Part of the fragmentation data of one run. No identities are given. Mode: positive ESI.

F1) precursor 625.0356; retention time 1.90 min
n	mass/charge	Abund
1	540.0065	12
2	622.0295	100
3	623.0318	18

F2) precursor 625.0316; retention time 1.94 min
n	mass/charge	Abund
1	477.9893	4
2	540.0060	13
3	622.0284	100
4	623.0302	19

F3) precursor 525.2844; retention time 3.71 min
n	mass/charge	Abund
1	525.2875	100

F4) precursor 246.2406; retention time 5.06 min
n	mass/charge	Abund
1	70.0636	4
2	88.0734	17
3	102.0896	9
4	106.0845	10
5	121.0991	5
6	184.1985	3
7	202.0466	2
8	202.2114	3
9	228.2300	15
10	229.2339	3
11	246.2402	100

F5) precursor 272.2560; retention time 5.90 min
n	mass/charge	Abund
1	86.0583	5
2	100.0735	21
3	118.0840	4
4	224.2383	5
5	254.2455	100
6	255.2489	19
7	256.2595	6
8	272.2558	23

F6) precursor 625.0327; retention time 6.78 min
n	mass/charge	Abund
1	477.9891	5
2	540.0046	11
3	622.0286	100
4	623.0311	18

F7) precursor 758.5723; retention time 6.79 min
n	mass/charge	Abund
1	140.0654	4
2	184.0703	100
3	185.0715	13
4	758.5653	11

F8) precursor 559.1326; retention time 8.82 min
n	mass/charge	Abund
1	128.9511	9
2	158.9586	6
3	301.2088	14
4	559.1298	100

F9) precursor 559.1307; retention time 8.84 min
n	mass/charge	Abund
1	128.9519	5
2	158.9633	3
3	559.1321	100

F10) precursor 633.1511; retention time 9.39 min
n	mass/charge	Abund
1	80.9482	5
2	184.8850	4
3	226.9491	7
4	311.2917	5
5	633.1512	100

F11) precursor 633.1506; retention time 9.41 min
n	mass/charge	Abund
1	158.9598	3
2	184.8843	7
3	226.9484	9
4	633.1481	100

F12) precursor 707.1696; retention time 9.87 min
n	mass/charge	Abund
1	97.0654	5
2	197.0767	4
3	200.9477	6
4	216.9232	5
5	226.9493	4
6	707.1688	100

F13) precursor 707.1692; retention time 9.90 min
n	mass/charge	Abund
1	184.8891	5
2	200.9517	8
3	226.9516	4
4	261.1815	3
5	281.1290	3
6	284.8160	3
7	446.7166	3
8	707.1711	100

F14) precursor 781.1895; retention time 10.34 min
n	mass/charge	Abund
1	184.0709	100
2	185.0741	4
3	216.9182	8
4	226.9517	8
5	284.8128	5
6	575.5037	6
7	597.4824	5
8	721.4694	4
9	781.1892	92

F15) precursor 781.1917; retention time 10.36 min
n	mass/charge	Abund
1	146.9824	8
2	184.0712	100
3	226.9514	5
4	310.8353	4
5	597.4778	5
6	781.1882	74

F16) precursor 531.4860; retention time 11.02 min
n	mass/charge	Abund
1	80.9438	2
2	90.9745	9
3	132.9846	2
4	158.9615	20
5	200.9491	4
6	216.9189	3
7	226.9479	8
8	242.8478	2
9	251.1227	2
10	529.4030	5
11	529.4521	2
12	531.4849	100

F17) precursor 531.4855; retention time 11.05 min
n	mass/charge	Abund
1	90.9743	12
2	132.9847	2
3	158.9618	18
4	200.9500	5
5	226.9487	11
6	309.1239	2
7	529.3768	2
8	529.4130	4
9	531.4842	100

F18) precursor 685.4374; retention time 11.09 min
n	mass/charge	Abund
1	90.9759	11
2	123.0381	9
3	158.9605	13
4	216.9205	27
5	218.9134	8
6	226.9502	33
7	243.9388	6
8	285.0382	6
9	295.1497	6
10	682.4528	7
11	683.4333	11
12	683.5492	7
13	685.4357	100

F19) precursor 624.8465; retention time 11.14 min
n	mass/charge	Abund
1	158.9622	5
2	226.9485	6
3	540.0030	10
4	622.0297	100
5	623.0326	15

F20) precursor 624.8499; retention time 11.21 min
n	mass/charge	Abund
1	158.9614	5
2	226.9503	6
3	477.9901	4
4	540.0032	10
5	558.0152	5
6	622.0291	100
7	623.0306	13

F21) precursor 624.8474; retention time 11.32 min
n	mass/charge	Abund
1	200.9503	5
2	216.9201	8
3	226.9489	12
4	477.9898	5
5	540.0045	12
6	622.0286	100
7	623.0335	19

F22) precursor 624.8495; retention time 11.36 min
n	mass/charge	Abund
1	158.9612	7
2	200.9501	6
3	216.9213	9
4	226.9498	13
5	477.9862	7
6	540.0063	12
7	558.0204	5
8	622.0284	100
9	623.0343	19

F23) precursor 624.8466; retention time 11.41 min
n	mass/charge	Abund
1	158.9633	4
2	216.9212	9
3	226.9484	12
4	477.9890	6
5	540.0042	10
6	622.0287	100
7	623.0309	18

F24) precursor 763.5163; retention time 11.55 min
n	mass/charge	Abund
1	90.9741	10
2	101.0690	78
3	132.9841	6
4	158.9608	33
5	200.9518	16
6	216.9209	33
7	218.9204	10
8	226.9489	100
9	243.9408	6
10	352.8953	13
11	354.8931	7
12	362.9311	11
13	420.8858	10
14	422.8808	6

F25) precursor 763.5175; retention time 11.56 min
n	mass/charge	Abund
1	101.0686	100
2	102.0679	4
3	158.9615	12
4	175.0317	4
5	200.9496	6
6	216.9205	25
7	218.9176	10
8	226.9495	79
9	352.8938	8
10	362.9270	8
11	420.8834	6

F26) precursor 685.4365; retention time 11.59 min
n	mass/charge	Abund
1	685.4369	100

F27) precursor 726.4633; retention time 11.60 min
n	mass/charge	Abund
1	685.4364	100
2	686.4397	49
3	687.4427	11

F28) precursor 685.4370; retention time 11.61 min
n	mass/charge	Abund
1	226.9483	1
2	685.4367	100

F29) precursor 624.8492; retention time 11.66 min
n	mass/charge	Abund
1	90.9742	4
2	158.9615	9
3	200.9484	4
4	216.9198	13
5	226.9489	14
6	475.9917	4
7	477.9908	5
8	540.0075	12
9	622.0283	100
10	623.0312	16

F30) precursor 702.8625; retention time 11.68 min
n	mass/charge	Abund
1	90.9740	5
2	158.9626	24
3	200.9509	8
4	226.9490	100
5	227.9555	6
6	362.9268	13
7	430.9136	7
8	700.5924	4

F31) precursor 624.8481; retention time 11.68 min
n	mass/charge	Abund
1	158.9622	9
2	200.9495	5
3	216.9204	7
4	218.9177	5
5	226.9477	19
6	540.0065	12
7	622.0287	100
8	623.0294	19

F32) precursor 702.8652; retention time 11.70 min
n	mass/charge	Abund
1	90.9744	8
2	158.9611	38
3	200.9527	5
4	205.0391	4
5	216.9215	7
6	226.9495	100
7	227.9502	5
8	294.9376	8
9	362.9252	17
10	363.9312	4
11	699.6293	4

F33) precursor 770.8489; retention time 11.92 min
n	mass/charge	Abund
1	158.9609	14
2	216.9190	5
3	226.9487	100
4	294.9370	7
5	362.9244	28
6	430.9160	12

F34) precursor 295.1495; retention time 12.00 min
n	mass/charge	Abund
1	90.9750	100
2	158.9615	29
3	179.0663	21
4	195.1008	7
5	226.9494	9
6	235.0921	8
7	235.1258	5
8	237.1065	20
9	295.1478	5

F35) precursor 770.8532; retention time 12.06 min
n	mass/charge	Abund
1	158.9621	20
2	216.9214	4
3	226.9501	100
4	227.9530	6
5	294.9402	7
6	362.9241	24
7	430.9120	8

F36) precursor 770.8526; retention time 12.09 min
n	mass/charge	Abund
1	158.9627	14
2	226.9490	100
3	294.9387	6
4	362.9203	15
5	430.9144	12

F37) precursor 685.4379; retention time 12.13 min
n	mass/charge	Abund
1	132.9799	1
2	158.9623	2
3	179.1022	2
4	200.9532	1
5	216.9169	3
6	226.9502	7
7	243.9357	1
8	682.5809	1
9	683.4512	1
10	683.6294	2
11	685.4383	100

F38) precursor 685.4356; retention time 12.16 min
n	mass/charge	Abund
1	158.9598	3
2	200.9526	2
3	226.9475	7
4	243.9363	2
5	346.9818	1
6	414.9532	1
7	683.4477	2
8	683.5881	1
9	685.4363	100

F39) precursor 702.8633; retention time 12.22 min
n	mass/charge	Abund
1	90.9738	9
2	158.9616	20
3	226.9487	100
4	227.9539	4
5	362.9260	21
6	430.9150	6

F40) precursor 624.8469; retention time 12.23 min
n	mass/charge	Abund
1	158.9627	8
2	200.9515	4
3	216.9205	9
4	226.9496	14
5	477.9896	5
6	540.0038	11
7	622.0294	100
8	623.0314	16

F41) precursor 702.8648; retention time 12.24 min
n	mass/charge	Abund
1	90.9748	9
2	158.9619	22
3	226.9492	100
4	294.9395	4
5	362.9253	13

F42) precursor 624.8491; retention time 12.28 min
n	mass/charge	Abund
1	158.9612	8
2	200.9501	7
3	216.9193	8
4	226.9495	16
5	540.0057	8
6	622.0290	100
7	623.0338	18

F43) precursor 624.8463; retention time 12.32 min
n	mass/charge	Abund
1	158.9621	9
2	216.9214	8
3	226.9489	22
4	477.9881	6
5	540.0076	13
6	558.0107	6
7	622.0286	100
8	623.0321	13

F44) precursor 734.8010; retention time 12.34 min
n	mass/charge	Abund
1	90.9735	5
2	158.9617	28
3	226.9496	100
4	243.9380	6
5	294.9421	6
6	362.9240	11

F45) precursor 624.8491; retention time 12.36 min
n	mass/charge	Abund
1	90.9752	5
2	158.9599	8
3	200.9499	5
4	216.9220	7
5	226.9478	15
6	477.9846	4
7	540.0062	10
8	622.0292	100
9	623.0306	22

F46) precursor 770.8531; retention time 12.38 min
n	mass/charge	Abund
1	90.9752	6
2	158.9620	15
3	200.9474	5
4	226.9493	100
5	227.9547	4
6	294.9371	5
7	362.9248	24
8	430.9116	18

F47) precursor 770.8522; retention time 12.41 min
n	mass/charge	Abund
1	158.9622	20
2	226.9496	100
3	227.9524	4
4	294.9337	5
5	362.9242	28
6	430.9126	10

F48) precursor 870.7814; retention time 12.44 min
n	mass/charge	Abund
1	158.9608	11
2	226.9493	100
3	237.1091	9
4	243.9359	5
5	256.8931	4
6	294.9307	5
7	323.1525	5
8	336.9195	7
9	362.9247	29
10	379.9110	5
11	430.9150	16
12	634.8818	4

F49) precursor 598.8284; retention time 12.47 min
n	mass/charge	Abund
1	90.9755	30
2	123.0381	5
3	135.0037	5
4	158.9623	48
5	200.9479	14
6	226.9494	100
7	227.9504	7
8	237.1052	8
9	243.9399	5
10	261.0706	5
11	294.9382	6
12	311.3008	5
13	312.3228	10
14	313.3273	6
15	362.9262	5
16	595.3755	8
17	596.6128	12
18	597.3011	12

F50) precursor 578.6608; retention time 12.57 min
n	mass/charge	Abund
1	123.0353	8
2	158.9632	17
3	175.0322	6
4	179.0645	6
5	226.9491	17
6	238.9502	7
7	240.9637	4
8	241.0442	5
9	351.1676	4
10	575.3310	4
11	575.4207	9
12	578.6585	100

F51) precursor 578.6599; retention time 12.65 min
n	mass/charge	Abund
1	90.9744	6
2	107.9627	6
3	139.0314	5
4	158.9623	19
5	226.9500	10
6	235.1286	5
7	237.1067	5
8	277.1371	5
9	303.1223	5
10	308.9942	5
11	575.4041	13
12	576.3959	7
13	578.6615	100

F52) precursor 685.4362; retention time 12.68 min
n	mass/charge	Abund
1	90.9735	3
2	158.9628	6
3	179.0632	2
4	197.0784	2
5	209.0528	2
6	216.9198	2
7	226.9495	11
8	237.1096	2
9	243.9408	7
10	683.3339	2
11	683.4448	3
12	685.4357	100

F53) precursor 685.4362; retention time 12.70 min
n	mass/charge	Abund
1	123.0386	3
2	158.9612	7
3	175.0334	2
4	177.0882	2
5	197.0772	2
6	200.9441	2
7	217.0824	2
8	226.9486	8
9	237.1086	2
10	243.9414	5
11	315.1833	2
12	343.2181	2
13	682.4177	2
14	683.4263	3
15	683.6624	2
16	685.4362	100

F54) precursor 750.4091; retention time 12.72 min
n	mass/charge	Abund
1	90.9739	11
2	158.9601	12
3	200.9475	5
4	226.9496	39
5	243.9359	7
6	270.9806	5
7	709.3033	4
8	709.3827	100
9	710.3837	55
10	711.3810	59
11	712.3818	21
12	713.3922	5

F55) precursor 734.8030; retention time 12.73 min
n	mass/charge	Abund
1	90.9726	8
2	158.9615	32
3	179.0643	4
4	226.9496	100
5	227.9569	7
6	256.9615	4
7	362.9267	16
8	430.9118	8

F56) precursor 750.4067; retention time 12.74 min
n	mass/charge	Abund
1	132.9828	4
2	137.0562	6
3	158.9601	9
4	216.9187	6
5	226.9492	39
6	238.9478	6
7	243.9383	5
8	430.9106	5
9	709.3792	100
10	710.3862	38
11	711.3796	51
12	712.3809	19
13	713.3892	5

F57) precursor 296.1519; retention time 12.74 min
n	mass/charge	Abund
1	90.9746	100
2	158.9620	35
3	179.0639	17
4	195.0969	5
5	226.9493	8
6	237.1047	14

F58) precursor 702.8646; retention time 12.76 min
n	mass/charge	Abund
1	90.9751	8
2	158.9615	25
3	226.9496	100
4	294.9369	6
5	362.9255	17
6	430.9107	5

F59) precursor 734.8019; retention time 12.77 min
n	mass/charge	Abund
1	90.9749	8
2	132.9861	4
3	158.9613	22
4	226.9495	100
5	228.9539	4
6	243.9365	8
7	294.9422	4
8	362.9247	24
9	430.9054	11

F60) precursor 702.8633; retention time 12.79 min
n	mass/charge	Abund
1	90.9747	4
2	158.9619	20
3	226.9496	100
4	294.9367	4
5	362.9246	12

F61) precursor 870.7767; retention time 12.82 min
n	mass/charge	Abund
1	158.9635	7
2	226.9497	100
3	227.9543	9
4	294.9402	7
5	362.9234	35
6	430.9123	21
7	431.9171	5
8	498.9061	5

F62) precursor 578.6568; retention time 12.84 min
n	mass/charge	Abund
1	132.9851	7
2	158.9608	18
3	175.0293	8
4	191.0252	5
5	205.0374	7
6	226.9508	16
7	237.1072	9
8	241.0056	5
9	243.0203	5
10	243.9367	5
11	304.9817	5
12	496.3226	5
13	575.4092	5
14	575.4877	5
15	576.4175	9
16	578.6617	100

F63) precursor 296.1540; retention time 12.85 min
n	mass/charge	Abund
1	90.9747	100
2	158.9614	29
3	162.0116	5
4	179.0672	12
5	237.1103	10

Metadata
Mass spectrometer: maXis
Run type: blank
Method: C18 RP-UHPLC maXis positive
Title: Peanut powders and RUSF
